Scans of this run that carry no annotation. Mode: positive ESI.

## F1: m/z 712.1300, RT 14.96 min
• 666.460 → 100
• 710.629 → 47
• 406.074 → 32
• 629.424 → 28
• 390.232 → 26
• 309.717 → 23
• 408.817 → 23
• 473.885 → 23

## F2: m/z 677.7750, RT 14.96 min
• 677.785 → 100
• 415.200 → 10
• 437.521 → 10
• 291.250 → 9
• 487.317 → 8
• 528.143 → 8
• 406.315 → 7
• 175.048 → 7
• 233.083 → 7
• 597.026 → 7

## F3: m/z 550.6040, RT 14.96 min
• 298.358 → 100
• 245.111 → 82
• 204.095 → 68
• 188.165 → 65
• 466.006 → 65
• 509.367 → 59
• 383.971 → 53

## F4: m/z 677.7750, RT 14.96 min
• 424.018 → 100
• 311.183 → 67
• 635.244 → 59
• 362.387 → 55
• 260.131 → 49
• 355.111 → 49
• 627.116 → 49
• 594.282 → 43
• 311.272 → 41
• 138.089 → 39

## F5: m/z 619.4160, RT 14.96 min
• 284.287 → 100
• 489.359 → 81
• 264.244 → 79
• 390.085 → 70
• 477.358 → 64
• 243.167 → 62
• 437.280 → 60
• 395.759 → 51
• 397.262 → 51
• 574.400 → 47

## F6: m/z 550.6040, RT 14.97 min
• 239.244 → 100
• 382.169 → 67
• 285.253 → 55
• 491.170 → 55

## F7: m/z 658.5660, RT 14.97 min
• 658.570 → 100
• 89.060 → 13
• 410.272 → 7
• 107.965 → 6
• 320.254 → 5
• 641.479 → 5
• 641.562 → 5
• 435.265 → 5
• 642.081 → 5
• 491.257 → 5

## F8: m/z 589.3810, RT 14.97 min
• 443.509 → 100
• 247.211 → 93
• 421.225 → 93
• 226.947 → 89
• 267.943 → 81
• 489.343 → 81
• 204.036 → 78
• 561.302 → 78
• 283.252 → 70
• 478.268 → 70

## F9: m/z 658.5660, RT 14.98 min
• 658.574 → 100
• 475.410 → 6
• 491.270 → 4
• 653.409 → 4
• 459.287 → 3
• 320.263 → 3
• 429.814 → 3
• 596.539 → 3
• 359.378 → 3
• 460.266 → 3

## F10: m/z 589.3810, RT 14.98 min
• 589.389 → 100
• 283.265 → 7
• 229.209 → 6
• 573.303 → 6
• 516.288 → 4
• 544.283 → 4
• 85.063 → 4
• 227.194 → 3
• 367.297 → 3
• 423.365 → 3

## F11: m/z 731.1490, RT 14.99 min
• 731.157 → 100
• 727.473 → 6
• 459.128 → 6
• 701.697 → 6
• 703.475 → 6
• 385.196 → 5
• 563.318 → 5
• 621.482 → 5
• 350.257 → 4
• 384.071 → 4

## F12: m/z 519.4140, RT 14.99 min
• 281.049 → 100
• 341.021 → 35
• 281.064 → 32
• 343.164 → 31
• 415.043 → 27
• 479.929 → 27
• 436.870 → 26
• 187.075 → 25
• 207.035 → 25
• 450.966 → 23

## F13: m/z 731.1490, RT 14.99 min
• 731.159 → 100
• 501.887 → 11
• 233.048 → 6
• 391.250 → 6
• 175.125 → 6
• 306.142 → 6
• 638.015 → 5
• 578.253 → 5
• 375.223 → 5
• 541.507 → 5

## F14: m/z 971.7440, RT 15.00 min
• 971.748 → 100
• 770.539 → 65
• 317.214 → 21
• 891.999 → 21
• 574.313 → 18
• 794.554 → 16
• 824.574 → 15
• 636.990 → 14
• 303.252 → 13
• 356.070 → 13

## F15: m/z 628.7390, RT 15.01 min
• 598.448 → 100
• 280.188 → 74
• 219.068 → 51
• 320.207 → 51
• 610.438 → 51
• 147.117 → 49
• 361.113 → 49
• 427.271 → 49
• 472.057 → 49

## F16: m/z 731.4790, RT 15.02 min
• 731.489 → 100
• 657.448 → 23
• 316.975 → 22
• 444.155 → 13
• 610.397 → 11
• 495.514 → 11
• 697.621 → 10
• 570.229 → 9
• 629.564 → 9
• 582.534 → 8

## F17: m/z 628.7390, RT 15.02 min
• 522.398 → 100
• 398.231 → 90
• 390.250 → 82
• 449.300 → 79
• 606.386 → 79
• 586.183 → 74
• 496.831 → 68
• 327.390 → 66
• 379.238 → 66
• 422.208 → 66

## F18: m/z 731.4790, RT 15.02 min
• 629.087 → 100
• 462.325 → 96
• 560.508 → 93
• 195.004 → 86
• 622.484 → 75
• 714.951 → 75
• 351.265 → 71
• 440.315 → 71
• 170.044 → 64

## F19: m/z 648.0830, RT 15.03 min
• 629.092 → 100
• 478.875 → 73
• 106.964 → 52
• 177.119 → 48
• 620.750 → 43
• 592.379 → 41
• 589.541 → 40
• 551.329 → 38
• 309.210 → 35
• 628.730 → 35

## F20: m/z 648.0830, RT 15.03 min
• 621.453 → 100
• 446.790 → 45
• 545.447 → 37
• 575.363 → 37
• 410.989 → 35
• 608.367 → 32
• 563.431 → 30
• 389.256 → 29
• 602.332 → 29
• 607.399 → 29

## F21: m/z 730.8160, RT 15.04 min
• 730.814 → 100
• 385.247 → 34
• 228.167 → 17
• 287.122 → 12
• 664.508 → 12
• 273.167 → 11
• 189.078 → 10
• 83.088 → 10
• 522.488 → 9
• 560.218 → 9

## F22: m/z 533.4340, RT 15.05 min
• 431.147 → 100
• 488.360 → 100
• 466.117 → 77
• 515.226 → 60

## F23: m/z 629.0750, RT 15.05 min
• 177.116 → 100
• 504.272 → 81
• 449.352 → 56
• 572.553 → 48
• 416.265 → 46
• 531.937 → 46

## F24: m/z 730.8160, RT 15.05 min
• 730.817 → 100
• 536.964 → 9
• 662.504 → 9
• 438.290 → 5
• 563.139 → 5
• 533.217 → 5
• 720.879 → 5
• 362.273 → 4
• 465.095 → 4
• 622.332 → 4

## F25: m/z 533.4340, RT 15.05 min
• 485.309 → 100
• 81.879 → 58
• 492.968 → 42
• 81.070 → 40
• 109.094 → 32
• 359.217 → 32

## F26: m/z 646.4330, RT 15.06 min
• 446.291 → 100
• 479.245 → 88
• 555.384 → 67
• 289.141 → 65
• 331.197 → 65
• 601.430 → 59
• 447.141 → 49
• 546.458 → 47
• 496.819 → 45
• 367.867 → 39

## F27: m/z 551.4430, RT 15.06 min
• 511.166 → 100
• 296.294 → 80
• 268.216 → 69
• 365.669 → 63
• 123.117 → 41
• 163.075 → 37

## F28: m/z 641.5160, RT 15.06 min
• 559.240 → 100
• 140.072 → 96
• 415.242 → 96
• 430.291 → 96
• 581.283 → 84
• 496.262 → 80
• 533.268 → 80
• 542.895 → 80
• 612.156 → 80
• 631.430 → 76

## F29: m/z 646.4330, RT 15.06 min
• 646.428 → 100
• 514.267 → 51
• 111.048 → 45
• 266.180 → 45
• 380.230 → 43
• 152.110 → 40
• 126.101 → 35
• 605.497 → 33
• 193.028 → 32
• 457.509 → 32

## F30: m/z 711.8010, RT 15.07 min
• 711.806 → 100
• 370.226 → 6
• 586.965 → 6
• 295.195 → 6
• 656.129 → 5
• 699.845 → 5
• 383.276 → 5
• 544.276 → 5
• 694.656 → 5
• 545.380 → 5

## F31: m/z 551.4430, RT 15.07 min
• 313.339 → 100
• 282.279 → 79
• 461.222 → 73
• 281.295 → 70
• 511.276 → 70
• 203.182 → 67
• 299.312 → 64
• 492.381 → 64
• 245.080 → 61
• 349.059 → 58

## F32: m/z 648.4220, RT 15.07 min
• 648.430 → 100
• 133.094 → 10
• 311.059 → 9
• 278.160 → 8
• 259.145 → 5
• 167.179 → 4
• 588.547 → 4
• 289.071 → 4
• 501.316 → 4
• 327.215 → 3

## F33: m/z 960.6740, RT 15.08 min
• 960.669 → 100
• 558.976 → 9
• 876.552 → 6
• 685.130 → 5
• 229.007 → 5
• 398.050 → 5
• 811.546 → 5
• 824.490 → 5
• 897.493 → 5

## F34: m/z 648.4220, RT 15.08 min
• 608.004 → 100
• 451.251 → 94
• 221.145 → 78
• 301.102 → 72
• 219.096 → 69
• 375.274 → 69
• 170.122 → 66
• 305.125 → 62
• 133.087 → 56
• 308.176 → 56

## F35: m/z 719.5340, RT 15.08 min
• 719.543 → 100
• 714.080 → 9
• 489.268 → 8
• 490.367 → 8
• 360.118 → 7
• 652.434 → 6
• 215.183 → 5
• 197.220 → 5
• 545.460 → 5

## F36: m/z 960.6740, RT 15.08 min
• 960.675 → 100
• 132.991 → 18
• 321.113 → 17
• 555.955 → 16
• 278.196 → 13
• 625.411 → 11
• 687.362 → 10
• 436.896 → 10

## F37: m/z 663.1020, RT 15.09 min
• 608.400 → 100
• 278.243 → 83
• 490.910 → 79
• 439.197 → 64
• 502.253 → 52
• 255.172 → 50
• 579.174 → 50
• 59.048 → 48
• 281.345 → 48
• 101.058 → 43

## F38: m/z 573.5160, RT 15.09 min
• 533.454 → 100
• 106.952 → 13
• 455.394 → 10
• 528.332 → 8
• 523.241 → 7
• 90.975 → 6
• 360.106 → 6
• 534.461 → 6
• 532.455 → 5

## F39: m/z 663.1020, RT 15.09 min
• 663.110 → 100
• 605.502 → 33
• 608.393 → 33
• 540.527 → 22
• 607.395 → 17
• 634.464 → 13
• 327.165 → 10
• 371.686 → 10
• 375.974 → 10
• 536.984 → 10

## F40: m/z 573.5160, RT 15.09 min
• 533.461 → 100
• 533.441 → 57
• 490.955 → 23
• 325.167 → 22
• 243.946 → 16
• 417.953 → 14
• 235.021 → 13
• 318.250 → 13
• 338.046 → 12
• 353.275 → 12

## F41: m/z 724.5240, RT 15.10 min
• 724.530 → 100
• 429.084 → 11
• 632.423 → 11
• 281.062 → 8
• 322.231 → 7
• 293.189 → 5
• 497.321 → 4
• 352.710 → 4
• 383.389 → 4
• 662.571 → 4

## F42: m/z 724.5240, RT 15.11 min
• 724.533 → 100
• 95.982 → 17
• 687.555 → 12
• 366.226 → 9
• 263.176 → 7
• 369.217 → 7
• 227.111 → 7
• 707.620 → 7
• 495.452 → 7
• 403.403 → 6

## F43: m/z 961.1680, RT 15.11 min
• 961.171 → 100
• 932.114 → 7
• 344.227 → 7
• 860.909 → 6
• 701.425 → 5
• 690.080 → 5
• 372.987 → 4
• 940.190 → 4
• 516.403 → 4
• 932.142 → 4

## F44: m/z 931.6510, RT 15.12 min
• 931.644 → 100
• 206.877 → 2
• 521.372 → 2
• 501.840 → 2
• 763.018 → 2
• 598.757 → 2
• 797.198 → 2
• 640.201 → 2
• 913.931 → 2
• 613.073 → 1

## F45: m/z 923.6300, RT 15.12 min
• 923.623 → 100
• 503.456 → 55
• 295.194 → 38
• 565.241 → 38
• 620.418 → 37
• 907.073 → 37
• 866.050 → 35
• 533.446 → 34
• 651.987 → 34
• 788.900 → 32

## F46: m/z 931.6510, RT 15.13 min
• 931.644 → 100
• 415.297 → 5
• 635.430 → 2
• 809.689 → 2
• 323.172 → 2
• 657.359 → 2
• 619.929 → 2
• 599.531 → 2
• 715.519 → 1
• 816.596 → 1

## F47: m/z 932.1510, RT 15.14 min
• 932.156 → 100
• 619.440 → 3
• 804.125 → 3
• 272.171 → 2
• 501.015 → 2
• 549.392 → 2
• 847.587 → 2
• 480.138 → 2
• 873.671 → 2

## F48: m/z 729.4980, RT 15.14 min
• 672.391 → 100
• 681.445 → 85
• 525.852 → 82
• 486.296 → 74
• 381.238 → 72
• 729.508 → 64
• 612.907 → 62
• 181.079 → 59
• 438.276 → 59
• 561.384 → 54

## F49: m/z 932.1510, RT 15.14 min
• 932.143 → 100
• 239.128 → 6
• 648.107 → 4
• 195.066 → 3
• 503.329 → 3
• 581.876 → 3
• 759.590 → 2
• 264.081 → 2
• 913.396 → 2
• 312.155 → 2

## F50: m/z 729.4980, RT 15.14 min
• 678.971 → 100
• 729.491 → 79
• 680.485 → 75
• 524.345 → 70
• 681.460 → 62
• 507.309 → 53
• 372.156 → 45
• 417.195 → 43
• 583.894 → 43
• 562.910 → 40

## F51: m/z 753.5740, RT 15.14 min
• 753.578 → 100
• 387.276 → 11
• 705.654 → 10
• 592.076 → 8
• 529.529 → 7
• 476.403 → 7
• 506.526 → 6
• 731.165 → 6
• 185.132 → 5
• 314.855 → 5

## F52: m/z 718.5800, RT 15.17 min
• 697.467 → 100
• 635.416 → 38
• 476.910 → 30
• 309.103 → 29
• 433.240 → 28
• 419.713 → 25
• 542.322 → 24
• 673.405 → 24
• 676.896 → 24
• 275.128 → 23

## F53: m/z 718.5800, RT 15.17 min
• 575.603 → 100
• 573.483 → 80
• 112.080 → 72
• 341.352 → 66
• 696.008 → 62
• 661.452 → 48
• 397.801 → 42
• 551.397 → 42
• 168.063 → 40
• 478.312 → 40

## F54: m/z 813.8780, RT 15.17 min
• 691.784 → 100
• 216.825 → 78
• 615.510 → 78
• 213.147 → 65
• 769.497 → 50
• 772.478 → 50
• 347.177 → 48
• 559.444 → 48
• 701.579 → 48
• 302.090 → 46

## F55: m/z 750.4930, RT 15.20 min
• 175.962 → 100
• 211.023 → 82
• 650.228 → 73
• 714.801 → 73
• 706.932 → 70
• 709.459 → 70
• 633.568 → 67
• 724.780 → 67
• 273.989 → 61
• 645.468 → 55

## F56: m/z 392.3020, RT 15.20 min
• 187.116 → 100
• 227.033 → 100
• 231.099 → 96
• 85.057 → 92

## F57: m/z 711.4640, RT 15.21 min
• 711.474 → 100
• 107.966 → 6
• 450.451 → 6
• 695.318 → 5
• 229.144 → 5
• 255.060 → 4
• 626.321 → 4
• 585.495 → 4
• 707.973 → 4
• 665.474 → 3

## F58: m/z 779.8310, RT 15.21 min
• 779.837 → 100
• 533.453 → 91
• 648.421 → 91
• 657.208 → 91
• 370.776 → 85
• 577.205 → 79
• 275.128 → 76
• 197.082 → 73
• 351.170 → 64
• 765.984 → 61

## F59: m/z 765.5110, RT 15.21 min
• 765.511 → 100
• 311.328 → 23
• 246.113 → 12
• 592.820 → 12
• 293.207 → 11
• 508.107 → 11
• 596.249 → 11
• 113.131 → 11
• 634.306 → 11
• 707.536 → 11

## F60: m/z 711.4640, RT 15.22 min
• 692.016 → 100
• 468.302 → 45
• 525.349 → 44
• 291.182 → 40
• 630.966 → 40
• 666.466 → 40
• 266.891 → 34
• 279.146 → 31
• 511.501 → 28
• 555.879 → 28

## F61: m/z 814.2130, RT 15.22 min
• 814.220 → 100
• 373.126 → 11
• 173.121 → 11
• 300.981 → 11
• 233.180 → 10
• 641.035 → 9
• 649.090 → 9
• 297.270 → 9
• 267.030 → 8

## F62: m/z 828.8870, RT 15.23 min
• 828.888 → 100
• 739.478 → 10
• 604.936 → 9
• 789.455 → 8
• 787.471 → 7
• 788.483 → 5
• 826.798 → 5
• 320.218 → 5
• 372.789 → 5
• 479.287 → 5

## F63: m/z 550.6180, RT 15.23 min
• 296.298 → 100
• 125.047 → 85
• 327.329 → 85
• 282.282 → 71
• 327.341 → 53
• 319.059 → 44
• 468.955 → 44
• 229.078 → 40
• 268.268 → 40
• 267.272 → 36

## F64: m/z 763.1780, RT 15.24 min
• 763.189 → 100
• 621.424 → 15
• 357.071 → 13
• 281.059 → 12
• 221.091 → 10
• 429.892 → 9
• 683.004 → 9
• 344.028 → 8
• 747.506 → 8
• 207.028 → 8

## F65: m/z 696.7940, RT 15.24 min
• 371.226 → 100
• 655.598 → 66
• 175.957 → 61
• 617.287 → 53
• 424.351 → 47
• 477.986 → 47
• 637.395 → 47

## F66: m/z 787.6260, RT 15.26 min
• 534.846 → 100
• 705.967 → 45
• 390.399 → 36
• 418.254 → 31
• 355.063 → 29
• 752.606 → 29
• 592.370 → 27
• 679.434 → 27
• 744.960 → 26
• 87.043 → 25

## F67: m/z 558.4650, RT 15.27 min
• 305.151 → 100
• 359.955 → 62
• 367.264 → 58
• 133.081 → 45
• 315.108 → 45
• 517.511 → 45

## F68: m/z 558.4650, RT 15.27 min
• 547.976 → 100
• 473.888 → 82
• 540.314 → 82
• 517.484 → 71
• 189.133 → 64
• 514.308 → 64
• 540.524 → 64

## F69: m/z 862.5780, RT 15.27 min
• 719.474 → 100
• 826.695 → 96
• 843.479 → 84
• 475.006 → 72
• 507.897 → 72
• 607.471 → 72

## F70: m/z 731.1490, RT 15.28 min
• 449.376 → 100
• 654.287 → 75
• 603.430 → 56
• 232.897 → 42
• 115.065 → 40
• 251.159 → 38
• 435.288 → 38

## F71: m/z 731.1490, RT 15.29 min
• 731.152 → 100
• 251.194 → 18
• 703.452 → 8
• 725.719 → 8
• 647.991 → 7
• 453.333 → 6
• 649.969 → 6
• 384.136 → 6
• 618.047 → 5
• 601.457 → 5

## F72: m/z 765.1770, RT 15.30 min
• 765.184 → 100
• 225.888 → 24
• 163.048 → 20
• 532.299 → 15
• 680.981 → 11
• 147.074 → 9
• 742.897 → 9
• 211.033 → 9
• 365.225 → 8
• 683.956 → 7

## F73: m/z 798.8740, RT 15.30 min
• 798.872 → 100
• 542.424 → 37
• 547.821 → 25
• 567.871 → 17
• 133.090 → 16
• 623.422 → 16
• 714.441 → 16
• 758.964 → 12
• 568.481 → 12
• 759.623 → 12

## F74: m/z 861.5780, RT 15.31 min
• 861.574 → 100
• 607.391 → 73
• 607.101 → 66
• 579.209 → 42
• 369.885 → 37
• 470.895 → 37
• 511.326 → 37
• 836.578 → 37
• 695.987 → 31
• 233.175 → 28

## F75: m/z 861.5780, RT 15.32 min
• 714.533 → 100
• 750.883 → 53
• 351.210 → 51
• 563.809 → 51
• 777.393 → 49
• 534.449 → 47
• 441.301 → 45
• 475.138 → 45
• 519.370 → 45
• 620.536 → 45

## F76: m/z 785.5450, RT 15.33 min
• 785.549 → 100
• 390.303 → 8
• 611.415 → 4
• 357.206 → 4
• 297.274 → 4
• 267.845 → 3
• 437.197 → 3
• 425.864 → 3
• 685.460 → 3
• 693.342 → 3

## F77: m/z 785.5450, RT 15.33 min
• 785.540 → 100
• 648.425 → 16
• 611.677 → 14
• 568.350 → 11
• 700.445 → 10
• 672.517 → 8
• 728.527 → 8
• 493.168 → 7
• 529.474 → 6
• 747.491 → 6

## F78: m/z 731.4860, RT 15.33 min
• 731.479 → 100
• 545.478 → 34
• 596.656 → 31
• 690.536 → 29
• 472.024 → 23
• 523.487 → 23
• 311.051 → 22
• 374.291 → 22
• 464.443 → 22
• 647.712 → 22

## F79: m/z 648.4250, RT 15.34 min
• 427.501 → 100
• 533.625 → 82
• 417.065 → 73
• 633.230 → 55
• 509.727 → 37
• 366.684 → 33
• 380.747 → 32
• 478.987 → 32
• 438.781 → 30
• 562.713 → 28

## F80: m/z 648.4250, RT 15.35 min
• 437.305 → 100

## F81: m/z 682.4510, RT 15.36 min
• 682.459 → 100
• 639.624 → 10
• 595.282 → 8
• 665.669 → 6
• 470.935 → 6
• 174.131 → 5
• 600.978 → 5
• 646.411 → 5
• 426.910 → 4
• 439.978 → 4

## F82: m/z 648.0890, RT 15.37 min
• 607.408 → 100
• 515.151 → 73
• 255.946 → 71
• 217.057 → 68

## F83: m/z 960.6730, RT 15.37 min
• 960.663 → 100
• 370.060 → 3
• 689.319 → 2
• 302.214 → 2
• 737.142 → 1

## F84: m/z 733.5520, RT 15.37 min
• 519.059 → 100
• 386.097 → 83
• 197.087 → 73
• 559.485 → 61
• 449.253 → 51
• 692.959 → 51
• 175.075 → 49
• 553.561 → 49

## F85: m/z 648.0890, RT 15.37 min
• 286.954 → 100
• 636.070 → 88
• 603.419 → 86
• 178.112 → 62
• 572.248 → 60
• 574.887 → 60

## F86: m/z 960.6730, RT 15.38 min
• 960.668 → 100
• 506.348 → 3
• 798.611 → 1
• 673.082 → 1
• 796.529 → 1
• 259.125 → 1
• 755.328 → 1
• 802.322 → 1
• 852.353 → 1
• 919.063 → 1

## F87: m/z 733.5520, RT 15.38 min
• 733.559 → 100
• 379.143 → 10
• 341.349 → 9
• 648.760 → 9
• 650.968 → 7
• 692.943 → 6
• 587.508 → 6
• 643.508 → 6
• 57.032 → 5
• 621.430 → 5

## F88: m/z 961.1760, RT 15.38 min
• 961.165 → 100
• 940.632 → 4
• 490.390 → 2
• 764.847 → 2
• 875.048 → 2
• 732.976 → 2
• 639.532 → 2
• 726.956 → 2
• 775.677 → 2
• 936.581 → 1

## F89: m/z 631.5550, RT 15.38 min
• 461.967 → 100
• 550.929 → 82
• 329.180 → 72
• 605.390 → 72
• 486.312 → 64
• 224.982 → 62
• 550.068 → 51
• 586.579 → 51
• 139.149 → 49
• 117.037 → 46

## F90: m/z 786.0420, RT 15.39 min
• 786.041 → 100
• 369.374 → 10
• 254.715 → 9
• 355.259 → 6
• 671.293 → 4
• 523.483 → 4
• 648.755 → 4
• 315.140 → 4
• 445.997 → 4
• 644.571 → 4

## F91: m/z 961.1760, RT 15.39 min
• 961.167 → 100
• 802.813 → 2
• 690.578 → 1
• 880.607 → 1
• 411.260 → 1
• 921.640 → 1
• 513.893 → 1
• 780.186 → 1
• 861.618 → 1
• 938.740 → 1

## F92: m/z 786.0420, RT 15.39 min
• 786.050 → 100
• 508.448 → 8
• 648.450 → 8
• 745.541 → 7
• 345.090 → 7
• 588.004 → 7
• 237.104 → 7
• 545.368 → 6
• 583.354 → 6
• 413.899 → 5

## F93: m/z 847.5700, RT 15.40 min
• 847.576 → 100
• 807.641 → 27
• 341.017 → 8
• 812.565 → 8
• 676.435 → 8

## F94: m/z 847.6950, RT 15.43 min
• 648.457 → 100
• 802.673 → 16
• 763.187 → 16
• 638.107 → 15
• 847.694 → 14
• 570.461 → 13
• 571.938 → 13

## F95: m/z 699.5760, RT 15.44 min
• 699.578 → 100
• 687.371 → 6
• 409.271 → 5
• 590.356 → 5
• 489.312 → 5
• 603.446 → 5
• 672.428 → 5
• 226.956 → 4
• 329.128 → 4
• 443.101 → 4

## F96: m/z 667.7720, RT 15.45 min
• 667.780 → 100
• 483.428 → 6
• 607.459 → 5
• 243.056 → 4
• 342.115 → 4
• 347.950 → 4
• 74.097 → 3
• 284.240 → 3
• 238.946 → 3
• 330.093 → 3

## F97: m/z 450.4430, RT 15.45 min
• 368.385 → 100
• 369.392 → 57
• 368.401 → 37
• 410.429 → 14
• 227.142 → 8
• 363.178 → 8
• 421.733 → 7
• 142.970 → 7
• 369.120 → 7
• 181.976 → 6

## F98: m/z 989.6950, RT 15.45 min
• 989.681 → 100
• 950.634 → 14
• 521.089 → 12
• 753.492 → 12
• 684.999 → 11
• 855.538 → 10
• 560.363 → 9
• 843.625 → 8
• 341.903 → 8
• 584.033 → 8

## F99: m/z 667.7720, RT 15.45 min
• 265.064 → 100
• 456.201 → 89
• 624.438 → 89
• 329.092 → 74
• 591.110 → 70
• 607.142 → 67

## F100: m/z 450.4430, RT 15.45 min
• 368.382 → 100
• 369.397 → 43
• 368.400 → 41
• 168.998 → 20
• 186.182 → 14
• 126.102 → 12
• 358.302 → 10
• 90.971 → 10
• 322.184 → 10
• 106.950 → 9

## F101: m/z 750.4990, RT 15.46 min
• 750.510 → 100
• 583.470 → 8
• 393.987 → 6
• 611.864 → 4
• 709.522 → 3
• 99.086 → 3
• 556.408 → 3
• 607.416 → 3
• 609.421 → 3
• 218.919 → 3

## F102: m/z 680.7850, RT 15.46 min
• 228.825 → 100
• 607.402 → 61
• 664.460 → 58
• 511.120 → 56
• 616.803 → 53
• 368.227 → 46
• 392.081 → 34
• 506.019 → 34
• 597.209 → 32
• 640.248 → 32

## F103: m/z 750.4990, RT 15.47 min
• 750.494 → 100
• 692.422 → 5
• 723.795 → 5
• 733.734 → 5
• 634.468 → 4
• 312.255 → 3
• 320.161 → 3
• 212.172 → 3
• 218.848 → 3
• 664.474 → 3

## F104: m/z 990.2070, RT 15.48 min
• 755.820 → 100
• 775.479 → 57
• 888.800 → 50
• 295.192 → 48
• 836.478 → 43
• 500.948 → 38
• 289.113 → 36

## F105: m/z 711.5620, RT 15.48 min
• 490.298 → 100
• 157.126 → 76
• 335.340 → 72
• 433.272 → 57
• 554.348 → 50
• 407.082 → 48
• 271.021 → 46
• 349.128 → 46
• 540.361 → 46
• 575.360 → 46

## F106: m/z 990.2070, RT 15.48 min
• 948.972 → 100
• 772.567 → 64
• 906.911 → 59
• 617.350 → 57
• 329.097 → 55
• 660.954 → 45
• 933.393 → 45
• 935.215 → 45
• 948.904 → 43
• 609.258 → 41

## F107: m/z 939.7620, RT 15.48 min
• 939.773 → 100
• 687.054 → 7
• 191.952 → 7
• 475.375 → 4
• 772.948 → 4
• 253.277 → 4
• 279.115 → 4
• 886.667 → 4
• 925.079 → 4
• 569.011 → 3

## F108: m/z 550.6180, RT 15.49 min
• 439.203 → 100
• 495.266 → 79
• 550.625 → 74
• 440.214 → 37
• 439.217 → 27
• 241.738 → 12
• 496.258 → 11
• 146.963 → 10
• 495.298 → 9
• 354.176 → 9

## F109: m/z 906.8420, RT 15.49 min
• 906.835 → 100
• 507.330 → 7
• 117.088 → 6
• 686.517 → 6
• 759.862 → 6
• 589.882 → 5
• 645.829 → 5
• 695.499 → 5

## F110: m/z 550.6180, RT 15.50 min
• 495.264 → 100
• 439.224 → 58
• 383.143 → 52
• 97.104 → 18
• 137.063 → 17
• 217.076 → 17
• 249.156 → 16
• 469.960 → 15
• 427.083 → 14
• 315.098 → 12

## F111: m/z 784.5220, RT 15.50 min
• 784.521 → 100
• 146.114 → 19
• 124.090 → 17
• 184.219 → 11
• 441.294 → 9
• 177.168 → 8
• 757.501 → 8
• 648.079 → 7
• 532.291 → 7
• 122.097 → 7

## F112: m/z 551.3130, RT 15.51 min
• 495.268 → 100
• 439.207 → 91
• 383.142 → 10
• 441.220 → 9
• 496.288 → 9
• 440.203 → 7
• 479.397 → 5
• 231.058 → 4

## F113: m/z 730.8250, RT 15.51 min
• 730.821 → 100
• 502.364 → 17
• 689.934 → 12
• 411.890 → 11
• 174.160 → 7
• 689.441 → 7
• 488.333 → 7
• 691.331 → 7
• 622.915 → 6
• 623.748 → 6

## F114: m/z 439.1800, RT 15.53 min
• 327.086 → 100
• 327.071 → 31
• 328.103 → 18
• 383.137 → 17
• 384.143 → 16
• 383.149 → 10
• 215.168 → 6
• 328.756 → 6
• 383.170 → 6
• 241.154 → 5

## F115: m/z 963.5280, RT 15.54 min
• 685.440 → 100
• 301.076 → 51
• 686.449 → 49
• 301.086 → 22
• 302.081 → 17
• 686.415 → 17
• 686.476 → 13
• 963.518 → 10
• 281.052 → 9
• 938.722 → 7

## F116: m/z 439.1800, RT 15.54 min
• 327.080 → 100
• 383.147 → 35
• 215.027 → 7
• 266.161 → 7
• 384.156 → 4

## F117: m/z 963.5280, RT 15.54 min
• 685.437 → 100
• 301.079 → 56
• 963.538 → 20
• 686.435 → 16
• 686.457 → 13
• 302.087 → 12
• 492.901 → 5
• 687.464 → 5
• 700.459 → 5

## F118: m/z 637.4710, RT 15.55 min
• 397.276 → 100
• 313.184 → 81
• 117.096 → 18
• 313.197 → 18
• 228.289 → 18
• 347.299 → 13
• 569.943 → 12
• 534.177 → 11
• 213.122 → 10
• 592.398 → 9

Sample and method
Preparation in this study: Root exudates analyzed by UPLC coupled to Xevo G2-XS Q-TOF mass spectrometer in fast DDA mode.
Run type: pooled QC
Study: CoverCrop RootExudates LCMS/MS DDA
Accession: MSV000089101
